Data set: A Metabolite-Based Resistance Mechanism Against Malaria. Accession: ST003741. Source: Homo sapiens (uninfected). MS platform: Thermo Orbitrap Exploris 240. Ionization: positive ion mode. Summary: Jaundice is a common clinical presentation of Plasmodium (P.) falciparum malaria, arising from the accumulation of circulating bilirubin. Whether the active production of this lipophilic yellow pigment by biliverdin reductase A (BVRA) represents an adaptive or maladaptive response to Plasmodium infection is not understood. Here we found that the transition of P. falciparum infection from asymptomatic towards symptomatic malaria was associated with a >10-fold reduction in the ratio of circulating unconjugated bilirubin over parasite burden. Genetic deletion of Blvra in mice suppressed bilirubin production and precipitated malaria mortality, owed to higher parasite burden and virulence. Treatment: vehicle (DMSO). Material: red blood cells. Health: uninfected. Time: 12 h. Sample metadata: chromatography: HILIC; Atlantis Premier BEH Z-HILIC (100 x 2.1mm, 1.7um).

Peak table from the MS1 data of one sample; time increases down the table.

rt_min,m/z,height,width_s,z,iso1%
8.35,707.0746,1.2e5,6,-,-
8.35,721.0538,6.4e4,6,-,-
8.38,80.9476,5.1e5,3,-,-
8.38,203.0523,7.6e4,4,-,-
8.38,290.0019,7.6e4,4,-,-
8.38,722.0151,7.3e4,4,-,-
8.39,718.0211,1.8e5,4,-,-
8.39,720.0182,1.5e5,4,-,-
8.39,716.0240,1.4e5,4,-,-
8.39,722.9764,9.2e4,4,-,-
8.39,714.0272,8.2e4,4,-,-
8.42,138.9062,4.8e5,4,-,-
8.42,755.6668,1.2e5,3,-,-
8.42,96.9216,1.1e5,9,-,-
8.42,745.7565,9.9e4,3,-,-
8.44,322.8106,5.5e5,4,-,-
8.44,312.7819,5.4e5,4,-,-
8.44,430.6960,5.2e5,3,-,-
8.44,432.6930,4.6e5,4,-,-
8.44,256.8204,3.4e5,5,-,-
8.44,140.9033,3.1e5,5,-,-
8.44,200.8589,3.0e5,4,-,-
8.44,254.8234,2.8e5,5,-,-
8.44,428.6989,2.8e5,3,-,-
8.44,434.6900,2.7e5,4,-,-
8.44,490.6516,2.7e5,4,-,-
8.44,488.6546,2.7e5,4,-,-
8.44,372.7374,2.2e5,4,-,-
8.44,258.8174,2.2e5,5,-,-
8.44,442.7218,2.2e5,3,-,-
8.44,374.7345,2.0e5,3,-,-
8.44,318.7730,2.0e5,4,-,-
8.44,492.6487,1.8e5,4,-,-
8.44,370.7403,1.4e5,3,-,-
8.44,782.4409,1.1e5,3,-,-
8.44,436.6870,1.1e5,3,-,-
8.44,780.4442,1.0e5,3,-,-
8.44,376.7316,9.2e4,4,-,-
8.45,392.7950,5.5e5,4,-,-
8.45,261.1305,5.0e5,17,-,-
8.45,390.7979,3.9e5,4,-,-
8.45,460.7822,3.6e5,5,-,-
8.45,326.8047,3.0e5,5,-,-
8.45,450.7535,2.9e5,4,-,-
8.45,382.7663,2.6e5,4,-,-
8.45,518.7408,2.5e5,4,-,-
8.45,394.7920,2.5e5,4,-,-
8.45,526.7724,2.1e5,4,-,-
8.45,264.8520,2.0e5,5,-,-
8.45,336.8335,1.9e5,4,-,-
8.45,210.8877,1.9e5,6,-,-
8.45,448.7565,1.8e5,4,-,-
8.45,266.8491,1.8e5,4,-,-
8.45,250.1773,1.8e5,4,-,-
8.45,380.7691,1.7e5,4,-,-
8.45,384.7633,1.7e5,4,-,-
8.45,452.7505,1.7e5,4,-,-
8.45,121.9742,1.4e5,6,-,-
8.45,299.1824,1.2e5,18,-,-
8.45,90.9741,1.1e5,6,-,-
8.45,722.7025,9.7e4,4,-,-
8.45,349.1828,8.6e4,11,-,-
8.45,385.2918,8.6e4,11,-,-
8.45,712.6738,8.0e4,4,-,-
8.45,443.3334,7.7e4,12,1,34
8.47,148.9350,6.0e5,7,-,-
8.47,276.8779,5.7e5,6,-,-
8.47,470.8110,5.6e5,4,-,-
8.47,468.8140,5.6e5,4,-,-
8.47,538.7982,4.3e5,5,-,-
8.47,536.8011,4.1e5,5,-,-
8.47,604.7885,3.4e5,5,-,-
8.47,606.7853,3.1e5,5,-,-
8.47,528.7695,3.0e5,4,-,-
8.47,105.0421,2.9e5,9,-,-
8.47,458.7853,2.8e5,5,-,-
8.47,404.8208,2.3e5,4,-,-
8.47,150.9321,2.2e5,7,-,-
8.47,596.7568,2.2e5,4,-,-
8.47,594.7598,2.1e5,4,-,-
8.47,472.8080,1.8e5,5,-,-
8.47,346.8623,1.6e5,5,-,-
8.47,530.7664,1.5e5,4,-,-
8.47,414.8495,1.4e5,6,-,-
8.47,664.7439,1.4e5,4,-,-
8.47,662.7469,1.4e5,4,-,-
8.47,732.7314,1.2e5,5,-,-
8.47,654.7150,1.1e5,4,-,-
8.47,598.7537,1.1e5,4,-,-
8.47,730.7346,1.0e5,5,-,-
8.47,666.7414,1.0e5,4,-,-
8.47,129.1384,9.6e4,13,-,-
8.47,278.8749,8.4e4,4,-,-
8.47,399.3075,7.1e4,12,-,-
8.48,614.8172,5.3e5,6,1,10
8.48,682.8046,3.9e5,6,1,11
8.48,674.7730,2.1e5,5,-,-
8.48,672.7757,2.0e5,6,-,-
8.48,742.7603,1.5e5,4,-,-
8.48,740.7632,1.5e5,5,-,-
8.48,132.0030,1.5e5,8,-,-
8.48,540.7951,1.2e5,5,-,-
8.48,550.8242,1.0e5,5,-,-
8.48,482.8366,9.1e4,6,-,-
8.48,608.7825,7.4e4,6,-,-
8.48,618.8114,7.3e4,5,-,-
8.48,810.7473,7.0e4,5,-,-
8.48,676.7701,6.9e4,4,-,-
8.50,91.9798,3.0e5,7,-,-
8.50,750.7919,2.2e5,6,-,-
8.50,752.7890,1.9e5,6,-,-
8.50,818.7795,1.5e5,6,1,25
8.50,216.9163,1.2e5,5,-,-
8.50,886.7659,8.7e4,5,-,-
8.50,429.3180,6.3e4,12,-,-
8.52,770.8494,3.9e5,7,1,13
8.52,760.8206,3.8e5,7,1,21
8.52,828.8077,2.3e5,7,1,18
8.53,242.9251,2.5e5,18,-,-
8.53,838.8364,2.2e5,6,-,-
8.53,896.7953,9.7e4,7,1,29
8.55,72.0806,2.4e5,10,-,-
8.55,305.1566,1.7e5,15,-,-
8.55,331.2086,1.1e5,16,-,-
8.55,349.8915,9.1e4,13,-,-
8.55,417.8788,8.0e4,9,-,-
8.55,262.1338,6.6e4,13,-,-
8.58,217.1043,4.5e5,18,-,-
8.58,341.2656,8.4e4,14,-,-
8.58,139.0476,7.1e4,8,-,-
8.59,250.0408,3.6e5,7,1,9
8.59,173.0781,2.8e5,16,-,-
8.59,215.1250,9.8e4,22,-,-
8.59,514.8743,6.3e4,11,-,-
8.61,273.1669,9.9e4,18,-,-
8.61,378.8997,9.4e4,16,-,-
8.61,446.8871,8.4e4,11,-,-
8.62,194.1173,4.7e5,34,-,-
8.62,144.1017,4.2e5,7,1,7
8.62,310.9124,7.0e4,16,-,-
8.65,117.1384,1.3e5,29,-,-
8.67,232.8963,9.6e4,16,-,-
8.67,231.1700,8.4e4,8,-,-
8.67,368.2193,6.8e4,19,1,25
8.67,103.1228,6.8e4,22,-,-
8.70,305.1478,4.0e5,11,1,12
8.70,130.1588,3.2e5,19,-,-
8.70,72.0807,3.1e5,17,-,-
8.70,143.1541,1.5e5,67,-,-
8.72,145.1697,8.9e4,64,-,-
8.72,144.1381,7.4e4,63,-,-
8.73,113.1071,4.6e5,20,-,-
8.73,139.1227,3.6e5,222,-,-
8.73,261.1442,9.5e4,8,-,-
8.75,184.1805,2.7e5,33,1,13
8.80,115.1228,5.0e5,17,-,-
8.80,118.0861,4.2e5,18,-,-
8.81,230.0955,5.2e5,8,1,12
8.81,274.0853,1.6e5,11,1,15
8.83,245.1064,5.2e5,11,1,9
8.83,88.0755,2.6e5,25,-,-
8.84,83.0602,1.9e5,53,-,-
8.84,162.1122,1.5e5,21,-,-
8.84,184.0900,9.2e4,12,-,-
8.86,90.0548,3.5e5,10,-,-
8.86,267.0883,1.1e5,6,-,-
8.86,283.0621,9.7e4,6,-,-
8.87,102.1275,2.3e5,26,-,-
8.87,172.0304,1.8e5,4,-,-
8.87,176.0292,9.2e4,11,-,-
8.90,74.0978,1.1e5,6,-,-
8.90,233.0783,8.9e4,32,-,-
8.90,190.1296,8.1e4,16,-,-
8.90,278.1230,6.6e4,12,-,-
8.92,167.1540,1.9e5,51,-,-
8.92,133.0686,1.5e5,10,-,-
8.92,86.0598,8.7e4,11,-,-
8.92,227.1387,6.7e4,9,-,-
8.93,424.3627,6.9e4,27,-,-
8.93,494.8107,6.7e4,13,-,-
8.95,155.0618,1.4e5,14,1,12
8.95,384.1495,9.2e4,8,-,-
8.96,569.2479,1.6e5,12,1,18
8.96,406.1312,8.2e4,11,1,20
8.96,422.1052,7.9e4,10,-,-
8.96,363.0709,7.6e4,9,-,-
8.96,244.0277,7.2e4,16,-,-
8.98,307.1096,3.8e5,12,-,-
8.98,152.0218,2.1e5,13,-,-
8.98,563.2398,1.0e5,6,-,-
8.98,301.1014,8.7e4,8,-,-
8.98,454.1525,8.3e4,11,-,-
8.99,136.0478,4.6e5,14,-,-
8.99,184.9852,3.8e5,28,-,-
8.99,438.1788,3.6e5,12,1,15
8.99,525.2841,1.9e5,8,1,19
8.99,264.1429,1.8e5,9,-,-
8.99,132.0830,1.7e5,8,-,-
8.99,323.0835,1.2e5,12,-,-
8.99,249.1553,1.1e5,14,-,-
8.99,329.0915,1.0e5,12,-,-
8.99,188.1278,7.3e4,31,-,-
8.99,438.3782,6.9e4,59,1,31
8.99,385.0529,6.8e4,9,-,-
8.99,809.4044,6.5e4,7,-,-
9.01,132.0733,5.9e5,4,-,-
9.01,678.3351,2.3e5,7,1,31
9.01,192.0143,2.2e5,14,-,-
9.01,132.0819,1.8e5,5,-,-
9.01,516.1219,1.0e5,8,-,-
9.01,132.0974,9.3e4,10,-,-
9.01,612.8005,7.0e4,7,2,61
9.01,460.1605,6.5e4,10,-,-
9.02,176.0403,4.9e5,15,-,-
9.02,432.1708,2.7e5,9,1,15
9.02,132.0812,1.9e5,10,-,-
9.02,700.3170,8.9e4,9,-,-
9.04,509.2467,2.1e5,13,-,-
9.04,94.0618,1.9e5,7,-,-
9.04,166.0860,7.7e4,64,-,-
9.06,378.1775,6.3e4,15,-,-
9.09,72.0806,2.9e5,16,-,-
9.09,344.2274,7.7e4,61,-,-
9.12,118.0860,4.4e5,22,1,7
9.12,194.1172,4.2e5,17,-,-
9.13,171.1489,2.1e5,53,-,-
9.15,122.0810,1.7e5,9,-,-
9.15,185.9594,1.4e5,10,-,-
9.15,159.1489,6.8e4,61,-,-
9.17,148.0036,7.2e4,8,-,-
9.17,180.0030,7.0e4,13,-,-
9.18,263.0823,3.9e5,10,1,8
9.18,74.0600,2.0e5,32,-,-
9.20,169.9855,2.7e5,9,-,-
9.20,124.0787,2.5e5,10,-,-
9.20,247.1083,2.0e5,11,-,-
9.20,164.0291,1.0e5,12,-,-
9.21,129.0656,3.4e5,10,1,6
9.21,88.0755,2.7e5,21,-,-
9.21,102.0547,1.0e5,11,-,-
9.23,156.1493,9.6e4,63,-,-
9.24,171.1489,2.0e5,9,-,-
9.26,72.0807,3.1e5,16,-,-
9.26,172.1329,9.1e4,64,-,-
9.26,75.0933,6.6e4,61,-,-
9.27,102.1275,2.7e5,5,1,7
9.30,130.1588,3.1e5,45,-,-
9.30,195.1225,2.7e5,70,-,-
9.32,114.0911,1.5e5,71,-,-
9.34,115.1228,4.8e5,21,-,-
9.34,240.1802,1.5e5,34,-,-
9.35,118.1224,7.3e4,34,-,-
9.38,113.1071,4.9e5,28,-,-
9.38,184.1805,2.9e5,7,-,-
9.38,182.1649,2.1e5,51,1,14
9.38,210.1962,9.8e4,64,1,16
9.40,83.0602,1.9e5,12,-,-
9.40,157.1333,1.0e5,63,1,13
9.40,97.0758,8.3e4,65,-,-
9.41,64.0156,2.9e5,39,-,-
9.41,116.1068,1.0e5,67,-,-
9.41,226.9512,6.9e4,17,-,-
9.46,102.1275,2.6e5,12,-,-
9.46,186.9807,1.7e5,54,1,7
9.46,375.3212,8.7e4,33,1,26
9.51,72.0807,2.9e5,9,-,-
9.51,287.0803,7.9e4,59,-,-
9.51,305.1478,7.7e4,17,-,-
9.52,146.1649,6.0e5,4,-,-
9.52,88.0755,2.4e5,11,-,-
9.52,74.0977,1.2e5,5,-,-
9.52,247.1082,9.7e4,6,-,-
9.52,74.0981,6.5e4,5,-,-
9.54,203.2227,1.5e5,8,-,-
9.54,368.2191,9.2e4,6,-,-
9.55,283.0693,5.5e5,7,1,11
9.55,299.0432,4.2e5,6,-,-
9.55,129.1020,1.5e5,21,-,-
9.55,559.1233,8.7e4,4,-,-
9.55,167.0125,7.8e4,59,-,-
9.55,352.2453,7.1e4,4,-,-
9.55,890.8820,6.9e4,6,-,-
9.57,317.0071,9.3e4,6,-,-
9.57,543.1493,7.5e4,5,-,-
9.57,394.3521,6.4e4,59,-,-
9.58,521.1676,4.6e5,7,1,20
9.58,537.1418,3.0e5,6,-,-
9.58,555.1052,1.7e5,16,1,44
9.58,298.1539,1.4e5,7,-,-
9.60,759.2659,5.3e5,6,1,27
9.60,172.0668,2.9e5,9,-,-
9.60,302.1140,2.2e5,15,-,-
9.60,629.2259,2.1e5,6,-,-
9.60,775.2397,2.0e5,5,-,-
9.60,83.0601,1.6e5,6,-,-
9.60,380.3362,7.6e4,4,-,-
9.61,756.2595,2.6e5,12,1,37
9.61,748.2746,2.6e5,8,2,72
9.61,370.1749,1.5e5,6,-,-
9.61,262.0865,1.3e5,6,-,-
9.61,552.0972,7.0e4,4,-,-
9.63,864.3199,5.7e5,10,2,70
9.63,312.1947,4.2e5,15,-,-
9.63,295.0250,3.0e5,13,-,-
9.63,285.1387,3.0e5,16,-,-
9.63,99.0907,2.0e5,4,-,-
9.63,873.3079,1.1e5,7,-,-
9.63,277.1044,1.0e5,9,-,-
9.63,543.1924,8.9e4,13,-,-
9.63,741.2786,8.6e4,8,-,-
9.63,519.1531,7.3e4,5,-,-
9.64,265.1018,4.3e5,13,-,-
9.64,81.9209,3.3e5,12,-,-
9.64,239.0574,3.3e5,8,-,-
9.64,239.1567,3.1e5,10,-,-
9.64,410.1650,2.4e5,7,-,-
9.64,191.1023,2.3e5,9,-,-
9.64,300.2012,1.4e5,66,-,-
9.64,139.9876,7.1e4,33,-,-
9.64,82.0324,6.9e4,5,-,-
9.66,760.3599,3.4e5,12,-,-
9.66,239.0543,3.4e5,9,-,-
9.66,239.0868,3.3e5,10,-,-
9.66,753.7593,2.1e5,10,-,-
9.66,522.2615,2.0e5,11,-,-
9.66,543.1125,1.4e5,11,-,-
9.66,318.0789,9.6e4,5,-,-
9.66,284.1413,9.4e4,6,-,-
9.68,239.1200,3.8e5,6,-,-
9.68,539.1170,3.6e5,11,1,18
9.68,99.0909,2.8e5,7,-,-
9.68,845.8428,2.7e5,7,2,87
9.68,336.0518,1.7e5,10,-,-
9.68,99.0897,1.6e5,10,-,-
9.68,152.0365,1.5e5,8,-,-
9.68,429.2004,1.3e5,9,-,-
9.68,137.0455,1.0e5,125,-,-
9.69,834.3510,5.2e5,7,2,90
9.69,853.3283,4.9e5,8,2,64
9.69,79.4785,3.1e5,7,-,-
9.69,768.2135,2.6e5,6,1,67
9.69,119.3016,2.1e5,7,-,-
9.69,481.1950,1.9e5,9,-,-
9.69,144.0653,1.9e5,8,-,-
9.69,759.3391,1.8e5,9,-,-
9.69,866.3191,1.7e5,8,-,-
9.69,615.2265,1.5e5,7,-,-
9.69,237.0902,1.5e5,11,-,-
9.69,181.9879,1.0e5,10,-,-
9.69,333.0435,9.2e4,12,-,-
9.69,502.2038,9.1e4,13,-,-
9.71,856.3326,2.5e5,9,-,-
9.71,872.3064,2.1e5,6,-,-
9.71,268.1036,1.8e5,370,-,-
9.71,104.0704,1.3e5,10,-,-
9.71,162.0758,1.1e5,211,-,-
9.71,83.6958,1.0e5,8,-,-
9.71,81.9766,8.4e4,5,-,-
9.72,258.1095,5.3e5,10,-,-
9.72,477.1860,5.2e5,10,-,-
9.72,845.3417,5.0e5,8,1,47
9.72,88.0755,3.3e5,29,-,-
9.72,503.2004,3.3e5,10,-,-
9.72,734.7783,2.7e5,8,-,-
9.72,518.1594,2.1e5,11,-,-
9.72,242.0982,2.0e5,10,-,-
9.72,126.0547,1.4e5,194,-,-
9.72,86.0962,1.3e5,240,-,-
9.72,278.0598,1.1e5,12,-,-
9.72,761.3623,1.1e5,8,-,-
9.72,60.0275,1.0e5,10,-,-
9.72,263.0917,9.5e4,6,-,-
9.74,239.1222,4.9e5,6,-,-
9.74,286.1592,4.0e5,13,-,-
9.74,865.3198,4.0e5,10,2,62
9.74,521.2411,3.1e5,12,-,-
9.74,746.7704,2.0e5,6,-,-
9.74,297.0207,1.2e5,5,-,-
9.74,793.2039,9.8e4,6,-,-
9.75,128.0704,1.3e5,428,-,-
9.75,262.0855,1.2e5,5,-,-
9.75,857.3321,1.2e5,10,-,-
9.77,132.1016,4.6e5,70,-,-
9.77,759.2661,3.0e5,4,1,38
9.77,537.1416,1.8e5,5,-,-
9.77,775.2393,1.7e5,6,-,-
9.77,317.0071,1.2e5,4,-,-
9.77,185.1645,7.1e4,147,-,-
9.78,115.1227,3.8e5,6,-,-
9.78,299.0432,2.4e5,6,-,-
9.78,298.1539,1.1e5,4,-,-
9.80,113.1071,4.6e5,7,-,-
9.80,129.1020,2.1e5,6,-,-
9.80,406.1314,8.5e4,7,-,-
9.80,230.0784,8.1e4,6,-,-
9.80,482.4043,7.2e4,199,-,-
9.81,195.1225,2.6e5,13,-,-
9.83,184.9852,5.6e5,39,-,-
9.85,130.1588,3.0e5,8,-,-
9.85,102.1275,2.8e5,7,-,-
